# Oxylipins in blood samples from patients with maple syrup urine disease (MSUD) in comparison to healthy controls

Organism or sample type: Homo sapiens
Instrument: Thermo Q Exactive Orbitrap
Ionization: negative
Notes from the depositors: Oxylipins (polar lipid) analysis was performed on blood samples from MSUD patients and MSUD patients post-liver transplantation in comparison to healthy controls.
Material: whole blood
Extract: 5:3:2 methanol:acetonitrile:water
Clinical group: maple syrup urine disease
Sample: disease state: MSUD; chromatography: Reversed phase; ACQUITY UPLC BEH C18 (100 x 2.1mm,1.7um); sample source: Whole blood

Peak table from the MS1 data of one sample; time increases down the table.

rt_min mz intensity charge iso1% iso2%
5.10 646.335 1.3e5 1 30 -
5.10 319.264 9.6e4 - - -
5.10 622.373 4.8e5 1 36 -
5.10 465.359 2.4e5 1 26 -
5.10 520.305 2.3e5 1 29 14
5.10 293.212 2.0e5 1 18 -
5.10 762.457 1.7e5 1 41 -
5.10 638.404 1.6e5 1 35 -
5.10 257.212 1.6e5 - - -
5.10 796.462 1.4e5 1 52 -
5.10 636.316 1.1e5 - - -
5.10 580.326 9.9e4 - - -
5.10 582.319 9.6e4 1 32 -
5.10 660.314 9.2e4 - - -
5.10 362.237 8.9e4 - - -
5.10 660.352 8.6e4 - - -
5.10 733.261 6.4e4 - - -
5.10 795.274 6.3e4 1 59 -
5.10 172.889 5.6e4 - - -
5.10 753.227 5.4e4 - - -
5.10 175.888 5.3e4 - - -
5.11 671.268 4.0e5 1 37 36
5.11 789.339 1.9e5 1 33 -
5.11 255.197 1.7e5 - - -
5.11 415.264 1.2e5 - - -
5.11 538.287 9.5e4 2 60 -
5.11 614.346 8.1e4 - - -
5.11 532.305 7.3e4 - - -
5.11 519.406 7.0e4 - - -
5.11 215.165 6.1e4 - - -
5.12 337.206 4.6e5 1 18 -
5.12 213.185 1.5e5 - - -
5.12 544.266 1.3e5 1 24 -
5.12 512.235 8.6e4 - - -
5.12 496.305 7.9e4 - - -
5.12 406.273 7.6e4 - - -
5.12 467.375 5.6e4 - - -
5.13 516.323 1.2e5 1 29 -
5.13 477.322 1.1e5 - - -
5.13 716.415 7.9e4 1 51 -
5.13 525.781 5.5e4 - - -
5.14 466.330 2.4e5 1 25 -
5.15 251.202 2.0e5 1 20 -
5.15 711.337 1.6e5 1 41 -
5.15 426.230 1.3e5 - - -
5.15 485.385 1.3e5 - - -
5.15 525.278 9.0e4 - - -
5.15 744.447 5.8e4 - - -
5.15 407.281 5.3e4 - - -
5.15 271.228 5.1e5 1 18 -
5.15 624.389 2.1e5 1 37 -
5.15 622.335 1.6e5 1 31 -
5.15 620.394 1.2e5 1 39 -
5.15 636.352 1.1e5 1 32 -
5.15 695.341 1.1e5 - - -
5.15 459.252 9.9e4 - - -
5.15 556.305 6.8e4 - - -
5.15 429.193 6.5e4 - - -
5.16 706.431 4.7e5 1 38 10
5.16 466.294 2.0e5 1 26 -
5.16 650.404 1.8e5 1 33 -
5.16 512.336 1.4e5 1 28 -
5.16 483.273 1.0e5 - - -
5.16 697.357 9.2e4 1 60 -
5.16 328.232 8.2e4 1 32 -
5.16 407.187 5.7e4 - - -
5.16 778.452 5.3e4 - - -
5.17 552.332 2.6e5 1 31 -
5.17 550.352 1.9e5 1 37 -
5.17 409.296 8.2e4 - - -
5.17 716.378 5.8e4 - - -
5.17 774.456 5.5e4 - - -
5.17 616.362 3.2e5 1 34 -
5.17 648.389 1.8e5 1 34 -
5.17 480.273 1.7e5 1 26 -
5.17 523.268 8.3e4 - - -
5.17 355.286 5.8e4 - - -
5.18 762.419 1.7e5 - - -
5.18 594.378 1.7e5 - - -
5.18 535.401 9.6e4 1 31 -
5.19 504.310 3.7e5 1 27 -
5.19 437.327 2.5e5 1 29 -
5.19 409.236 2.4e5 1 17 -
5.19 712.443 1.3e5 1 39 -
5.19 546.320 1.1e5 1 33 -
5.19 578.312 1.0e5 - - -
5.19 341.206 9.6e4 - - -
5.19 684.404 6.6e4 - - -
5.19 522.320 5.5e4 - - -
5.19 473.201 5.5e4 - - -
5.19 342.265 9.7e4 - - -
5.20 536.209 5.8e4 - - -
5.20 307.195 2.1e5 - - -
5.20 572.259 1.1e5 - - -
5.20 606.306 6.6e4 - - -
5.21 620.321 2.9e5 1 34 -
5.21 391.286 2.4e5 1 28 -
5.21 754.488 1.4e5 1 45 -
5.21 492.345 1.3e5 1 35 -
5.21 763.422 6.8e4 - - -
5.21 507.369 5.9e4 - - -
5.22 347.226 3.0e5 1 20 -
5.22 381.232 2.9e5 1 20 -
5.22 572.337 2.2e5 1 31 -
5.22 548.336 1.6e5 1 26 -
5.22 740.436 1.5e5 1 42 -
5.22 602.310 1.3e5 1 33 -
5.22 582.320 1.2e5 1 36 -
5.22 429.301 1.1e5 - - -
5.22 676.420 1.1e5 1 34 -
5.22 388.253 1.0e5 - - -
5.22 542.339 7.7e4 - - -
5.22 688.346 6.6e4 - - -
5.22 283.228 5.5e4 - - -
5.22 515.374 9.1e4 1 40 -
5.22 510.284 5.9e4 - - -
5.23 630.378 2.2e5 1 44 -
5.23 417.301 1.1e5 - - -
5.23 532.305 8.3e4 - - -
5.23 451.343 8.2e4 - - -
5.23 664.348 5.5e4 - - -
5.24 790.452 9.2e4 - - -
5.24 369.205 8.0e4 - - -
5.24 711.373 6.1e4 - - -
5.24 534.284 5.7e4 - - -
5.24 559.306 5.4e4 - - -
5.25 618.378 3.2e5 1 39 -
5.25 692.415 2.8e5 1 38 -
5.25 580.362 2.0e5 1 30 -
5.25 536.337 1.9e5 1 31 -
5.25 766.379 1.9e5 - - -
5.25 417.211 1.8e5 - - -
5.25 548.300 1.8e5 1 32 -
5.25 425.258 1.7e5 1 18 -
5.25 658.410 1.7e5 1 35 -
5.25 449.327 1.6e5 1 31 -
5.25 556.305 1.5e5 1 31 -
5.25 794.410 1.3e5 - - -
5.25 620.393 1.2e5 - - -
5.25 774.384 7.2e4 - - -
5.25 563.319 7.0e4 - - -
5.25 180.972 6.9e4 - - -
5.25 732.409 5.6e4 - - -
5.25 668.380 5.4e4 - - -
5.26 509.289 3.0e5 - - -
5.26 469.284 6.9e4 - - -
5.26 493.258 5.4e4 - - -
5.26 384.258 5.2e5 - - -
5.26 313.079 5.8e4 - - -
5.27 720.446 3.0e5 1 42 23
5.27 780.431 1.7e5 1 44 -
5.27 239.059 1.3e5 - - -
5.27 652.420 8.6e4 - - -
5.27 223.028 7.9e4 - - -
5.27 767.383 7.3e4 - - -
5.27 600.368 5.8e4 - - -
5.28 530.287 3.5e5 1 24 -
5.28 506.288 3.5e5 1 23 -
5.28 415.264 3.0e5 1 22 -
5.28 489.359 2.4e5 1 29 -
5.28 590.347 1.5e5 - - -
5.28 564.331 1.1e5 - - -
5.28 672.352 8.6e4 - - -
5.28 758.389 8.5e4 1 55 -
5.28 482.289 8.2e4 - - -
5.28 485.385 6.8e4 - - -
5.28 200.858 6.7e4 - - -
5.28 297.244 3.7e5 1 19 -
5.28 662.332 1.8e5 1 37 -
5.28 746.425 9.5e4 - - -
5.28 666.435 6.4e4 - - -
5.29 632.394 3.9e5 1 35 -
5.29 507.273 3.3e5 1 24 -
5.29 654.378 2.3e5 1 36 -
5.29 776.400 1.8e5 1 46 -
5.29 393.302 1.5e5 1 27 -
5.29 630.340 1.4e5 1 32 -
5.29 792.395 1.0e5 1 43 -
5.29 628.325 8.5e4 - - -
5.29 674.367 8.1e4 - - -
5.29 750.459 7.5e4 - - -
5.29 477.224 7.1e4 - - -
5.29 780.394 6.0e4 - - -
5.29 385.261 1.8e5 1 20 -
5.29 299.259 8.2e4 - - -
5.29 647.377 7.2e4 - - -
5.30 622.409 1.7e5 1 41 -
5.30 345.205 8.9e4 - - -
5.31 730.431 3.0e5 1 36 -
5.31 748.401 1.2e5 - - -
5.31 648.352 1.2e5 1 38 -
5.31 532.303 6.1e4 - - -
5.31 608.321 6.0e4 - - -
5.31 762.384 5.4e4 - - -
5.31 636.350 3.8e5 1 31 -
5.31 477.322 2.6e5 1 35 -
5.31 750.384 2.5e5 1 38 -
5.31 642.378 2.5e5 - - -
5.31 558.333 2.0e5 1 35 -
5.31 508.340 1.9e5 1 32 -
5.31 510.283 1.8e5 1 22 -
5.31 748.441 1.1e5 1 42 -
5.31 381.338 8.7e4 - - -
5.31 684.425 5.3e4 - - -
5.32 586.352 4.3e5 1 34 -
5.32 431.317 1.3e5 1 33 -
5.32 702.399 1.3e5 1 36 -
5.32 588.332 8.2e4 - - -
5.32 704.338 6.2e4 - - -
5.32 251.202 6.0e4 - - -
5.33 530.325 1.4e5 1 34 -
5.33 511.400 1.2e5 1 40 -
5.33 462.270 9.4e4 - - -
5.33 578.382 8.9e4 - - -
5.33 650.368 2.6e5 1 38 -
5.33 736.441 9.6e4 1 40 -
5.33 734.425 8.2e4 1 48 -
5.34 634.373 3.7e5 1 37 -
5.34 712.368 2.7e5 1 39 -
5.34 622.373 2.2e5 1 32 -
5.34 732.445 1.8e5 1 45 -
5.34 604.326 1.4e5 1 34 -
5.34 717.520 1.4e5 1 49 -
5.34 736.369 1.4e5 - - -
5.34 744.446 1.2e5 1 43 -
5.34 738.384 1.1e5 1 34 -
5.34 766.415 1.0e5 1 42 -
5.34 610.373 9.2e4 - - -
5.34 372.258 8.4e4 - - -
5.34 764.400 7.9e4 - - -
5.34 788.399 7.9e4 1 46 -
5.34 702.436 7.5e4 - - -
5.34 724.370 6.6e4 - - -
5.34 740.400 6.4e4 - - -
5.35 588.367 4.7e5 1 31 -
5.35 734.389 3.1e5 1 36 -
5.35 485.268 1.4e5 1 21 -
5.35 585.306 8.5e4 - - -
5.35 656.357 8.0e4 - - -
5.35 722.354 5.9e4 - - -
5.35 749.373 5.5e4 - - -
5.35 690.435 5.4e4 - - -
5.35 654.403 6.1e4 - - -
5.36 441.279 8.1e4 - - -
5.36 698.353 7.7e4 - - -
5.37 564.368 2.2e5 1 28 -
5.37 600.368 1.9e5 1 33 -
5.37 512.336 1.4e5 1 28 -
5.37 644.393 1.3e5 1 36 -
5.37 748.369 1.2e5 - - -
5.37 594.378 9.6e4 1 33 -
5.37 710.353 8.3e4 - - -
5.37 724.405 2.9e5 1 40 -
5.37 787.389 5.3e4 - - -
5.38 450.299 3.5e5 1 28 -
5.38 605.280 1.3e5 - - -
5.38 549.284 9.8e4 1 46 -
5.38 692.343 7.0e4 - - -
5.38 339.215 6.3e4 - - -
5.38 752.364 5.7e4 - - -
5.38 682.357 3.1e5 1 30 -
5.38 790.524 2.7e5 1 44 -
5.38 732.374 2.7e5 1 42 -
5.38 720.374 2.4e5 1 34 -
5.38 652.384 2.4e5 1 33 -
5.38 790.415 1.9e5 1 44 -
5.38 792.430 1.1e5 1 43 -
5.38 718.358 1.1e5 1 35 -
5.38 786.421 1.1e5 1 49 -
5.38 662.404 1.0e5 1 39 -
5.38 768.396 1.0e5 - - -
5.38 678.398 9.7e4 1 36 -
5.38 708.373 8.5e4 1 40 -
5.38 796.426 5.4e4 - - -
5.38 782.486 5.3e4 - - -
5.39 377.273 2.8e5 - - -
5.39 488.315 2.3e5 1 30 -
5.39 664.420 9.5e4 - - -
5.39 313.239 8.4e4 - - -
5.39 483.369 6.1e4 - - -
5.39 265.217 5.7e4 - - -
5.39 379.269 5.5e4 - - -
5.40 680.342 4.2e5 1 28 -
5.40 764.508 3.8e5 1 48 9
5.40 760.405 2.9e5 1 38 -
5.40 590.383 2.8e5 1 36 -
5.40 771.394 2.6e5 1 72 22
5.40 535.305 1.5e5 1 28 -
5.40 597.283 1.5e5 2 67 -
5.40 672.389 1.2e5 1 43 -
5.40 778.415 1.2e5 - - -
5.40 684.410 1.1e5 - - -
5.40 660.389 1.1e5 1 39 -
5.40 676.383 8.3e4 - - -
5.40 706.358 8.3e4 - - -
5.40 716.341 7.9e4 - - -
5.40 605.781 7.0e4 2 91 -
5.40 507.314 5.9e4 - - -
5.40 612.367 3.6e5 1 36 -
5.40 762.457 1.5e5 1 43 -
5.40 464.283 1.1e5 - - -
5.40 579.330 9.6e4 - - -
5.40 369.301 9.0e4 - - -
5.40 580.326 8.7e4 - - -
5.40 540.367 8.6e4 - - -
5.40 295.189 8.3e4 - - -
5.40 728.377 8.2e4 - - -
5.40 734.460 5.7e4 - - -
5.40 452.315 5.6e4 - - -
5.40 706.430 5.3e4 - - -
5.41 335.244 3.5e5 1 18 -
5.42 744.374 5.3e4 - - -
5.42 750.565 8.4e4 - - -
5.42 700.345 6.6e4 - - -
5.42 688.347 5.4e4 - - -
5.43 718.394 3.2e5 1 42 -
5.43 656.394 2.9e5 1 35 -
5.43 769.376 1.9e5 - - -
5.43 283.264 1.8e5 1 15 -
5.43 620.328 1.8e5 1 29 -
5.43 704.338 1.5e5 1 34 -
5.43 351.221 1.1e5 - - -
5.43 640.292 9.4e4 1 43 -
5.43 285.243 9.2e4 - - -
5.43 142.091 7.3e4 - - -
5.43 733.515 5.4e4 - - -
5.44 473.201 1.2e5 - - -
5.44 726.458 1.1e5 - - -
5.44 372.258 9.7e4 - - -
5.44 602.382 9.5e4 1 31 -
5.44 730.358 9.3e4 - - -
5.44 722.459 6.8e4 - - -
5.44 680.415 6.5e4 - - -
5.45 511.400 2.0e5 1 40 -
5.45 702.363 1.7e5 1 35 -
5.45 731.362 7.1e4 - - -
5.45 722.389 3.4e5 1 35 -
5.45 636.388 2.1e5 1 39 -
5.45 564.331 1.6e5 - - -
5.45 755.390 9.8e4 - - -
5.45 433.332 9.0e4 - - -
5.45 506.325 8.4e4 - - -
5.45 576.366 7.3e4 - - -
5.45 778.452 7.0e4 - - -
5.45 719.433 5.5e4 - - -
5.46 419.317 9.1e4 - - -
5.46 353.216 6.7e4 - - -
5.46 299.259 1.1e5 - - -
5.46 473.703 5.7e4 - - -
5.47 754.386 3.9e5 - - -
5.47 716.379 3.1e5 1 40 -
5.47 668.393 2.6e5 1 38 -
5.47 439.343 1.9e5 1 28 -
5.47 686.404 1.5e5 1 37 -
5.47 395.220 1.5e5 1 25 -
5.47 546.282 1.5e5 - - -
5.47 774.420 1.3e5 1 39 -
5.47 664.420 1.2e5 1 34 -
5.47 435.275 1.0e5 - - -
5.47 725.346 8.9e4 1 44 -
5.47 618.342 8.6e4 - - -
5.47 451.206 7.9e4 - - -
5.47 793.412 6.6e4 1 57 -
5.47 409.296 5.2e4 - - -
5.48 594.378 5.4e5 1 35 -
5.48 660.314 1.5e5 1 28 -
5.48 556.341 6.9e4 - - -
5.48 670.355 6.5e4 - - -
5.48 453.359 6.4e4 - - -
5.48 776.472 5.9e4 - - -
5.48 517.390 1.8e5 1 45 -
5.48 710.460 1.2e5 1 42 -
5.48 108.995 7.7e4 - - -
5.48 493.299 6.5e4 - - -
5.49 634.373 4.1e5 1 40 -
5.49 694.394 8.7e4 - - -
5.49 618.378 4.1e5 1 33 -
5.49 692.451 3.0e5 1 39 -
5.49 652.347 2.7e5 1 31 -
5.49 697.377 1.4e5 1 29 -
5.49 549.320 1.3e5 1 32 -
5.49 682.412 9.7e4 1 38 -
5.49 485.385 8.1e4 - - -
5.49 730.394 8.0e4 1 45 -
5.49 646.334 7.6e4 - - -
5.49 739.366 7.0e4 - - -
5.49 533.312 5.7e4 - - -
5.49 675.408 5.2e4 - - -
5.50 690.363 3.7e5 1 40 -
5.50 321.212 3.6e5 1 17 -
5.50 614.383 2.4e5 1 36 -
5.50 676.347 2.0e5 1 33 -
5.50 596.357 1.7e5 - - -
5.50 626.383 1.5e5 1 37 -
5.50 299.223 1.4e5 - - -
5.50 750.436 9.6e4 1 64 -
5.50 176.912 8.3e4 - - -
5.50 452.315 6.0e4 - - -
5.50 700.419 5.4e4 - - -
5.50 642.325 5.3e4 - - -
